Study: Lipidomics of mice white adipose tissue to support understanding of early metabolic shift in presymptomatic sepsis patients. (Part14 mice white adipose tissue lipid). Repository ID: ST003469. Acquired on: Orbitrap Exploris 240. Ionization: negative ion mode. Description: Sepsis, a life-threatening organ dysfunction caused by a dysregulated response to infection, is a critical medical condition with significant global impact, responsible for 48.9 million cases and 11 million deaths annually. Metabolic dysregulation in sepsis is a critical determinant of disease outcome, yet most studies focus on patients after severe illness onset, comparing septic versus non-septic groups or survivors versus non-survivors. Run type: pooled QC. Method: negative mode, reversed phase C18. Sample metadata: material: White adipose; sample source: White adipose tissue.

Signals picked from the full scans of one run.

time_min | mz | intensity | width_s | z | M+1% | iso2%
14.41 | 709.610 | 5.7e5 | 3 | - | - | -
14.42 | 722.630 | 2.3e6 | 4 | 1 | 47 | 15
14.42 | 1423.171 | 1.1e6 | 12 | - | - | -
14.42 | 1346.160 | 8.4e5 | 7 | - | - | -
14.42 | 1344.161 | 6.8e5 | 7 | - | - | -
14.42 | 1356.285 | 5.8e5 | 9 | 1 | 119 | 82
14.42 | 1286.193 | 5.6e5 | 5 | 1 | 81 | 43
14.42 | 1373.159 | 5.0e5 | 14 | - | - | -
14.42 | 1435.215 | 3.7e5 | 16 | 1 | 88 | -
14.43 | 666.604 | 1.7e6 | 5 | 1 | 46 | -
14.43 | 856.687 | 1.2e6 | 4 | 1 | 51 | -
14.43 | 1225.225 | 6.1e5 | 4 | 1 | 74 | 58
14.43 | 1302.246 | 6.0e5 | 5 | 1 | 110 | 81
14.43 | 1223.223 | 3.8e5 | 7 | 1 | 115 | -
14.44 | 1279.282 | 3.8e5 | 15 | - | - | -
14.44 | 686.585 | 3.3e5 | 3 | - | - | -
14.45 | 1192.238 | 2.0e6 | 4 | - | - | -
14.45 | 696.614 | 1.4e6 | 4 | 1 | 50 | -
14.45 | 876.146 | 8.9e5 | 5 | - | - | -
14.45 | 1269.230 | 6.6e5 | 10 | - | - | -
14.45 | 1474.210 | 5.5e5 | 8 | - | - | -
14.45 | 861.706 | 4.0e5 | 5 | - | - | -
14.45 | 1083.150 | 3.6e5 | 5 | 1 | 86 | -
14.45 | 1344.259 | 3.1e5 | 7 | - | - | -
14.46 | 1368.151 | 2.6e6 | 8 | - | - | -
14.46 | 966.195 | 2.0e6 | 5 | 1 | 74 | 50
14.46 | 1396.121 | 1.4e6 | 3 | - | - | -
14.46 | 1026.253 | 1.4e6 | 4 | 1 | 66 | 42
14.46 | 1443.240 | 1.0e6 | 5 | - | - | -
14.46 | 875.144 | 9.2e5 | 6 | - | - | -
14.46 | 378.918 | 6.9e5 | 7 | - | - | -
14.46 | 1409.329 | 6.4e5 | 4 | 1 | 90 | 84
14.46 | 1480.201 | 4.9e5 | 9 | 1 | 59 | -
14.46 | 1496.258 | 4.6e5 | 5 | - | - | -
14.46 | 1408.322 | 4.5e5 | 3 | - | - | -
14.47 | 1100.273 | 3.3e6 | 4 | 1 | 99 | 63
14.47 | 1099.272 | 3.0e6 | 4 | - | - | -
14.47 | 1463.332 | 2.1e6 | 4 | 1 | 123 | -
14.47 | 1173.289 | 1.7e6 | 4 | 1 | 103 | 101
14.47 | 298.047 | 1.6e6 | 4 | - | - | -
14.47 | 1396.574 | 1.5e6 | 4 | 1 | 110 | 77
14.47 | 1396.529 | 1.4e6 | 4 | 1 | 95 | -
14.47 | 299.043 | 1.2e6 | 4 | - | - | -
14.47 | 1025.249 | 1.2e6 | 4 | - | - | -
14.47 | 1395.574 | 1.1e6 | 4 | - | - | -
14.47 | 877.216 | 1.1e6 | 5 | 1 | 81 | 68
14.47 | 1421.348 | 9.9e5 | 4 | 1 | 140 | -
14.47 | 242.944 | 9.4e5 | 7 | - | - | -
14.47 | 1254.214 | 7.3e5 | 25 | - | - | -
14.47 | 803.196 | 6.8e5 | 6 | 1 | 81 | -
14.47 | 203.074 | 6.8e5 | 4 | - | - | -
14.47 | 1397.637 | 6.2e5 | 3 | - | - | -
14.47 | 1450.265 | 6.0e5 | 3 | 1 | 117 | 88
14.47 | 310.931 | 5.9e5 | 5 | - | - | -
14.47 | 349.343 | 5.0e5 | 4 | 2 | 57 | -
14.47 | 1432.113 | 4.9e5 | 5 | - | - | -
14.47 | 201.071 | 4.4e5 | 3 | - | - | -
14.47 | 1373.155 | 4.3e5 | 12 | - | - | -
14.47 | 349.093 | 4.1e5 | 3 | - | - | -
14.47 | 1494.251 | 4.0e5 | 5 | - | - | -
14.47 | 349.592 | 3.8e5 | 3 | - | - | -
14.47 | 446.905 | 3.4e5 | 6 | - | - | -
14.47 | 227.493 | 3.4e5 | 5 | - | - | -
14.47 | 1219.226 | 3.3e5 | 4 | - | - | -
14.47 | 514.893 | 3.2e5 | 6 | - | - | -
14.47 | 1405.229 | 3.2e5 | 6 | - | - | -
14.48 | 1457.202 | 2.3e6 | 20 | 1 | 120 | -
14.48 | 965.194 | 2.0e6 | 6 | - | - | -
14.48 | 203.087 | 1.5e6 | 5 | - | - | -
14.48 | 1342.264 | 1.2e6 | 7 | - | - | -
14.48 | 1299.221 | 8.4e5 | 12 | - | - | -
14.48 | 1264.140 | 6.5e5 | 9 | 1 | 93 | 74
14.48 | 206.997 | 5.0e5 | 3 | - | - | -
14.48 | 1381.220 | 4.4e5 | 17 | - | - | -
14.48 | 1360.181 | 4.2e5 | 5 | - | - | -
14.49 | 1461.202 | 1.8e6 | 44 | 1 | 68 | -
14.49 | 1476.212 | 1.2e6 | 9 | 1 | 106 | 86
14.49 | 1489.271 | 3.5e5 | 3 | - | - | -
14.49 | 970.195 | 3.1e5 | 5 | - | - | -
14.50 | 1475.215 | 7.2e5 | 10 | - | - | -
14.50 | 1495.268 | 4.3e5 | 6 | - | - | -
14.53 | 1484.234 | 5.3e5 | 8 | 1 | 116 | -
14.53 | 1437.211 | 4.0e5 | 10 | 1 | 62 | -
14.54 | 1434.212 | 4.2e5 | 5 | - | - | -
14.55 | 1344.160 | 3.4e5 | 4 | - | - | -
14.56 | 1283.194 | 1.0e6 | 5 | 1 | 123 | -
14.56 | 1361.209 | 1.0e6 | 7 | 1 | 128 | -
14.56 | 249.978 | 6.4e5 | 44 | - | - | -
14.57 | 1314.205 | 5.2e5 | 8 | 1 | 75 | 53
14.57 | 1347.159 | 4.0e5 | 8 | - | - | -
14.57 | 1426.168 | 3.4e5 | 6 | - | - | -
14.58 | 1375.248 | 3.7e5 | 9 | 1 | 89 | -
14.59 | 694.635 | 3.3e5 | 4 | 1 | 57 | -
14.60 | 1162.164 | 2.5e6 | 6 | 1 | 45 | 20
14.60 | 1116.212 | 1.1e6 | 7 | - | - | -
14.60 | 1090.125 | 3.2e5 | 14 | - | - | -
14.60 | 1255.216 | 3.2e5 | 33 | - | - | -
14.60 | 937.110 | 3.1e5 | 11 | 1 | 53 | -
14.61 | 1332.171 | 6.6e5 | 5 | 1 | 95 | 83
14.61 | 1425.341 | 6.3e5 | 4 | 1 | 138 | -
14.61 | 325.184 | 5.3e5 | 88 | 1 | 23 | -
14.61 | 1259.343 | 4.2e5 | 4 | 1 | 108 | 93
14.61 | 1488.288 | 4.2e5 | 4 | 1 | 97 | -
14.61 | 1330.173 | 3.9e5 | 4 | 1 | 97 | -
14.62 | 1383.297 | 1.5e6 | 4 | 1 | 76 | 55
14.62 | 1382.302 | 1.0e6 | 4 | - | - | -
14.62 | 1352.230 | 8.0e5 | 5 | - | - | -
14.62 | 1344.190 | 7.1e5 | 5 | - | - | -
14.62 | 1331.304 | 6.4e5 | 5 | 1 | 132 | -
14.62 | 1381.305 | 6.1e5 | 4 | - | - | -
14.62 | 235.926 | 5.2e5 | 12 | - | - | -
14.62 | 1350.232 | 4.8e5 | 5 | 1 | 116 | -
14.62 | 1360.265 | 4.6e5 | 4 | - | - | -
14.62 | 724.646 | 4.2e5 | 4 | 1 | 64 | -
14.63 | 1098.202 | 3.4e6 | 6 | 1 | 89 | 64
14.63 | 1097.201 | 3.0e6 | 6 | - | - | -
14.63 | 1025.162 | 1.5e6 | 10 | - | - | -
14.63 | 1028.161 | 9.2e5 | 10 | 1 | 61 | 28
14.63 | 1225.226 | 7.8e5 | 5 | 1 | 78 | 59
14.63 | 1342.194 | 7.4e5 | 5 | - | - | -
14.63 | 738.661 | 3.1e5 | 5 | 1 | 49 | -
14.64 | 1301.243 | 6.4e5 | 7 | 1 | 100 | 108
14.64 | 1223.228 | 4.9e5 | 5 | 1 | 120 | -
14.64 | 1305.241 | 3.9e5 | 6 | 1 | 53 | -
14.67 | 736.645 | 3.7e5 | 4 | 1 | 44 | -
14.69 | 240.058 | 3.4e6 | 3 | 1 | 9 | -
14.69 | 241.056 | 2.8e6 | 3 | - | - | -
14.69 | 951.233 | 1.1e6 | 5 | 1 | 76 | 82
14.69 | 1099.273 | 1.1e6 | 4 | 1 | 97 | 104
14.69 | 680.620 | 1.1e6 | 4 | 1 | 55 | -
14.69 | 710.630 | 9.6e5 | 4 | 1 | 52 | 21
14.69 | 877.215 | 9.1e5 | 5 | 1 | 85 | 72
14.69 | 1382.220 | 5.6e5 | 40 | - | - | -
14.69 | 1495.360 | 4.3e5 | 4 | 1 | 90 | 87
14.69 | 1300.221 | 3.6e5 | 4 | - | - | -
14.69 | 206.997 | 3.3e5 | 3 | - | - | -
14.70 | 1486.353 | 3.1e6 | 4 | 1 | 119 | -
14.70 | 1173.289 | 3.1e6 | 4 | 1 | 95 | 105
14.70 | 202.079 | 2.9e6 | 6 | - | - | -
14.70 | 387.097 | 1.7e6 | 4 | 1 | 32 | 22
14.70 | 298.046 | 1.4e6 | 3 | - | - | -
14.70 | 203.087 | 1.0e6 | 5 | - | - | -
14.70 | 299.043 | 9.5e5 | 4 | - | - | -
14.70 | 1247.306 | 8.1e5 | 4 | 1 | 119 | 106
14.70 | 1313.182 | 7.1e5 | 4 | 1 | 60 | -
14.70 | 1469.123 | 6.5e5 | 3 | 2 | 96 | -
14.70 | 203.074 | 4.0e5 | 5 | - | - | -
14.70 | 1482.344 | 3.8e5 | 3 | 1 | 100 | -
14.70 | 367.848 | 3.3e5 | 3 | - | - | -
14.70 | 514.893 | 3.2e5 | 8 | - | - | -
14.70 | 936.112 | 3.2e5 | 14 | - | - | -
14.72 | 790.145 | 3.2e5 | 7 | - | - | -
14.75 | 1453.260 | 4.7e5 | 7 | 1 | 91 | 68
14.75 | 1283.194 | 4.6e5 | 10 | - | - | -
14.75 | 1375.245 | 4.1e5 | 8 | 1 | 110 | 68
14.76 | 916.701 | 5.6e5 | 6 | 1 | 69 | 20
14.76 | 1499.158 | 5.2e5 | 16 | - | - | -
14.76 | 1379.227 | 3.7e5 | 50 | - | - | -
14.77 | 1313.203 | 4.0e5 | 7 | 1 | 78 | -
14.79 | 1435.211 | 5.9e5 | 8 | 1 | 91 | 79
14.79 | 1433.212 | 3.2e5 | 7 | 1 | 104 | -
14.83 | 1173.289 | 1.3e6 | 5 | 1 | 113 | -
14.83 | 1225.225 | 8.8e5 | 6 | 1 | 67 | 53
14.83 | 1301.244 | 7.8e5 | 7 | 1 | 114 | -
14.83 | 1223.228 | 5.5e5 | 7 | - | - | -
14.83 | 1278.300 | 4.3e5 | 5 | 1 | 110 | 86
14.83 | 567.088 | 4.0e5 | 5 | 1 | 49 | 30
14.84 | 1224.228 | 7.0e5 | 5 | - | - | -
14.84 | 1426.248 | 6.2e5 | 3 | 1 | 73 | -
14.84 | 1296.223 | 5.8e5 | 7 | - | - | -
14.84 | 1415.231 | 5.2e5 | 3 | - | - | -
14.84 | 1420.218 | 3.4e5 | 3 | - | - | -
14.84 | 1277.299 | 3.2e5 | 5 | - | - | -
14.85 | 1097.201 | 3.4e6 | 5 | 1 | 106 | 107
14.85 | 876.145 | 1.0e6 | 5 | 1 | 80 | 45
14.85 | 875.144 | 1.0e6 | 7 | - | - | -
14.85 | 803.105 | 9.0e5 | 7 | 1 | 78 | 58
14.85 | 1416.227 | 7.7e5 | 3 | 1 | 92 | 73
14.85 | 1294.226 | 6.9e5 | 5 | - | - | -
14.85 | 1406.326 | 5.8e5 | 3 | 1 | 111 | 62
14.85 | 1406.194 | 4.8e5 | 3 | 1 | 86 | 76
14.85 | 789.144 | 4.2e5 | 4 | - | - | -
14.85 | 1405.327 | 3.8e5 | 3 | - | - | -
14.85 | 1424.250 | 3.2e5 | 3 | 1 | 134 | -
14.86 | 1026.163 | 1.5e6 | 7 | - | - | -
14.86 | 1088.127 | 1.1e6 | 6 | - | - | -
14.86 | 935.111 | 3.5e5 | 24 | - | - | -
14.86 | 1334.364 | 3.4e5 | 3 | 1 | 69 | 63
14.86 | 1090.125 | 3.4e5 | 7 | 1 | 49 | 26
14.86 | 996.076 | 3.2e5 | 6 | 1 | 79 | 65
14.87 | 1440.192 | 1.3e6 | 22 | - | - | -
14.87 | 1442.190 | 1.2e6 | 22 | - | - | -
14.87 | 1367.147 | 9.5e5 | 6 | - | - | -
14.87 | 1455.317 | 5.8e5 | 3 | 1 | 136 | -
14.89 | 225.025 | 3.4e6 | 3 | - | - | -
14.89 | 1489.284 | 9.1e5 | 14 | 1 | 81 | 59
14.89 | 952.234 | 8.2e5 | 5 | 1 | 87 | 50
14.89 | 299.043 | 5.8e5 | 3 | - | - | -
14.89 | 1487.287 | 5.2e5 | 14 | - | - | -
14.89 | 1321.328 | 4.8e5 | 5 | 1 | 129 | -
14.91 | 240.059 | 1.3e6 | 5 | 1 | 11 | -
14.91 | 1247.307 | 9.4e5 | 4 | 1 | 109 | 109
14.91 | 241.056 | 9.3e5 | 5 | - | - | -
14.91 | 298.047 | 8.1e5 | 4 | - | - | -
14.91 | 1025.252 | 7.8e5 | 5 | 1 | 89 | 85
14.91 | 951.233 | 7.8e5 | 5 | - | - | -
14.93 | 694.635 | 1.4e6 | 4 | 1 | 57 | 14
14.94 | 1441.191 | 1.5e6 | 21 | - | - | -
14.94 | 1439.192 | 1.0e6 | 22 | - | - | -
14.94 | 1443.186 | 8.5e5 | 21 | 1 | 67 | 36
14.98 | 1301.245 | 4.2e5 | 5 | 1 | 112 | -
14.99 | 461.116 | 8.4e5 | 6 | - | - | -
14.99 | 1225.227 | 4.9e5 | 5 | 1 | 76 | 64
14.99 | 1223.228 | 3.2e5 | 5 | 1 | 111 | -
15.00 | 1381.221 | 5.1e5 | 43 | - | - | -
15.08 | 743.139 | 2.6e6 | 9 | 1 | 70 | 53
15.08 | 965.194 | 5.1e5 | 16 | - | - | -
15.08 | 967.194 | 4.9e5 | 16 | 1 | 54 | 31
15.09 | 224.028 | 2.9e6 | 4 | 1 | 8 | 7
15.09 | 297.047 | 2.6e6 | 4 | - | - | -
15.09 | 225.025 | 2.2e6 | 4 | - | - | -
15.09 | 1277.301 | 8.7e5 | 7 | 1 | 119 | -
15.09 | 240.059 | 7.8e5 | 4 | 1 | 10 | -
15.09 | 1488.290 | 7.5e5 | 11 | - | - | -
15.09 | 1322.329 | 6.6e5 | 4 | 1 | 107 | 85
15.09 | 1025.252 | 6.2e5 | 5 | 1 | 95 | 92
15.09 | 241.056 | 5.6e5 | 5 | - | - | -
15.09 | 1099.272 | 5.3e5 | 4 | - | - | -
15.09 | 298.047 | 5.3e5 | 4 | - | - | -
15.09 | 1321.329 | 5.0e5 | 4 | - | - | -
15.09 | 1102.270 | 3.5e5 | 4 | - | - | -
15.10 | 1249.309 | 3.6e5 | 5 | 1 | 72 | 44
15.24 | 1447.965 | 1.4e6 | 4 | 1 | 91 | 40
15.24 | 1428.320 | 4.9e5 | 9 | 1 | 119 | 89
15.24 | 1427.319 | 3.3e5 | 10 | - | - | -
15.27 | 224.027 | 2.1e6 | 3 | 1 | 7 | 7
15.27 | 225.025 | 1.6e6 | 4 | - | - | -
15.27 | 297.047 | 1.5e6 | 4 | - | - | -
15.27 | 1025.162 | 7.8e5 | 5 | 1 | 87 | 86
15.27 | 240.059 | 6.0e5 | 5 | 1 | 8 | -
15.27 | 1396.347 | 4.2e5 | 4 | 1 | 99 | 76
15.27 | 241.056 | 4.0e5 | 5 | - | - | -
15.27 | 315.075 | 3.9e5 | 5 | - | - | -
15.27 | 298.047 | 3.2e5 | 4 | - | - | -
15.43 | 224.028 | 1.1e6 | 3 | 1 | 8 | 6
15.43 | 297.047 | 9.1e5 | 5 | - | - | -
15.43 | 225.025 | 8.4e5 | 3 | - | - | -
15.48 | 1449.980 | 5.5e5 | 5 | 1 | 88 | 46
15.50 | 1471.271 | 4.0e5 | 41 | 1 | 89 | 70
15.60 | 224.027 | 6.6e5 | 4 | 1 | 10 | 7
15.60 | 297.047 | 6.5e5 | 4 | - | - | -
15.60 | 225.025 | 5.1e5 | 4 | - | - | -
15.60 | 1470.272 | 3.4e5 | 38 | - | - | -
15.75 | 223.028 | 3.1e6 | 4 | - | - | -
15.75 | 224.027 | 4.2e5 | 4 | 1 | 9 | -
15.75 | 225.025 | 3.1e5 | 4 | - | - | -
20.98 | 306.919 | 3.2e5 | 194 | - | - | -
21.01 | 439.888 | 3.9e5 | 7 | - | - | -
21.01 | 507.876 | 3.1e5 | 8 | - | - | -
21.02 | 235.926 | 1.0e6 | 10 | - | - | -
21.02 | 371.901 | 5.0e5 | 7 | - | - | -
21.03 | 316.948 | 1.9e6 | 7 | 1 | 5 | -
21.03 | 248.960 | 1.9e6 | 9 | 1 | 6 | -
21.03 | 384.935 | 1.3e6 | 7 | 1 | 6 | -
21.03 | 588.897 | 1.3e6 | 6 | 1 | 9 | -
21.03 | 452.922 | 1.2e6 | 7 | 1 | 9 | 3
21.03 | 362.941 | 1.2e6 | 7 | 1 | 17 | 13
21.03 | 520.910 | 1.1e6 | 7 | 1 | 11 | 4
21.03 | 294.953 | 8.8e5 | 9 | 1 | 15 | -
21.03 | 656.885 | 7.8e5 | 5 | 1 | 11 | 7
21.03 | 724.872 | 5.2e5 | 5 | 1 | 15 | -
21.03 | 672.859 | 4.8e5 | 5 | - | - | -
21.03 | 792.859 | 4.4e5 | 5 | 1 | 13 | -
21.03 | 566.903 | 4.4e5 | 6 | 1 | 20 | 17
21.03 | 430.928 | 4.1e5 | 7 | 1 | 20 | 16
21.03 | 718.854 | 4.0e5 | 7 | 1 | 25 | 10
21.03 | 498.915 | 3.6e5 | 6 | 1 | 16 | 15
21.03 | 740.846 | 3.4e5 | 6 | - | - | -
21.03 | 702.878 | 3.4e5 | 5 | 1 | 21 | -
21.03 | 860.847 | 3.2e5 | 5 | - | - | -
21.04 | 226.966 | 8.8e5 | 11 | 1 | 15 | 18
21.04 | 582.880 | 5.2e5 | 8 | 1 | 13 | -
21.04 | 650.867 | 4.8e5 | 7 | 1 | 14 | -
21.04 | 604.871 | 4.3e5 | 6 | - | - | -
21.04 | 446.905 | 4.1e5 | 9 | - | - | -
21.04 | 536.884 | 3.4e5 | 6 | - | - | -
21.04 | 634.890 | 3.2e5 | 6 | 1 | 22 | 20
21.05 | 514.893 | 5.1e5 | 9 | 1 | 12 | -
21.05 | 310.931 | 4.3e5 | 16 | - | - | -
21.06 | 378.918 | 6.5e5 | 11 | - | - | -
21.09 | 202.079 | 1.2e6 | 9 | 1 | 11 | -
21.09 | 203.087 | 4.9e5 | 3 | - | - | -
21.18 | 242.943 | 5.4e5 | 27 | - | - | -
